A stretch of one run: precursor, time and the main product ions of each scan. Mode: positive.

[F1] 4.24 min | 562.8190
245.111 = 100; 199.143 = 78; 344.181 = 55; 171.148 = 52; 227.100 = 51; 199.104 = 20; 455.258 = 18; 345.182 = 18; 486.271 = 16; 342.179 = 16

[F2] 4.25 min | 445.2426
229.153 = 100; 136.074 = 83; 383.222 = 48; 217.133 = 46; 235.142 = 40; 245.129 = 29; 263.136 = 27; 399.203 = 26; 155.079 = 24; 286.172 = 24

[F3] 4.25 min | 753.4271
753.425 = 100; 229.153 = 57; 258.107 = 41; 624.874 = 40; 625.375 = 30; 744.420 = 24; 437.202 = 23; 744.921 = 20; 567.312 = 20; 230.112 = 15

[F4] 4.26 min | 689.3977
229.153 = 100; 689.397 = 28; 421.243 = 19; 393.248 = 18; 280.165 = 16; 230.157 = 15; 439.250 = 12; 478.265 = 11; 308.159 = 10; 326.170 = 9

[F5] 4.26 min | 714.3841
647.303 = 100; 322.142 = 61; 175.107 = 50; 583.318 = 33; 648.308 = 29; 199.143 = 26; 421.209 = 17; 171.149 = 17; 473.204 = 15; 530.227 = 14

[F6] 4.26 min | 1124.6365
1124.631 = 100; 926.499 = 26; 782.475 = 20; 781.459 = 19; 827.431 = 17; 880.520 = 14; 472.236 = 10; 881.553 = 9; 783.464 = 9; 297.052 = 9

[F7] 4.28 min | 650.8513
230.113 = 100; 300.191 = 27; 201.123 = 16; 365.216 = 12; 594.326 = 12; 231.117 = 10; 337.223 = 7; 609.340 = 7; 213.085 = 6; 463.256 = 6

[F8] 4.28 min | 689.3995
229.153 = 100; 689.401 = 26; 280.165 = 18; 393.248 = 17; 421.242 = 15; 230.155 = 12; 439.250 = 10; 478.265 = 10; 326.171 = 9; 308.161 = 7

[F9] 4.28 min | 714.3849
647.308 = 100; 322.142 = 66; 175.107 = 49; 583.323 = 42; 648.311 = 29; 199.144 = 25; 421.213 = 18; 473.208 = 18; 584.326 = 16; 171.148 = 15

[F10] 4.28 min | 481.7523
120.080 = 100; 227.103 = 52; 326.171 = 49; 223.108 = 48; 471.226 = 30; 245.129 = 26; 217.133 = 25; 143.116 = 16; 199.107 = 16; 298.175 = 12

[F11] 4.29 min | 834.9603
834.960 = 100; 229.153 = 77; 421.170 = 65; 292.127 = 42; 730.372 = 24; 440.247 = 19; 422.174 = 12; 617.295 = 12; 530.293 = 11; 136.074 = 11

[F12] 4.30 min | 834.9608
834.960 = 100; 229.153 = 26; 421.171 = 23; 292.128 = 12; 730.380 = 9; 624.879 = 7; 422.173 = 5; 617.292 = 5; 625.376 = 4; 686.395 = 4

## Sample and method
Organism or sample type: Mus musculus
MS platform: maXis
Preparation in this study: Fecal cultures exposed to bile acid conjugates, extracted, and analysed by LC-MS/MS on a Bruker maXis qTOF.
This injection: dose: 25 uM; method: LC-MS maXis; material: fecal culture; treatment: Ile-conjugated bile acid
Project: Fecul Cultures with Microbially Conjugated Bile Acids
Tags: Bile acid
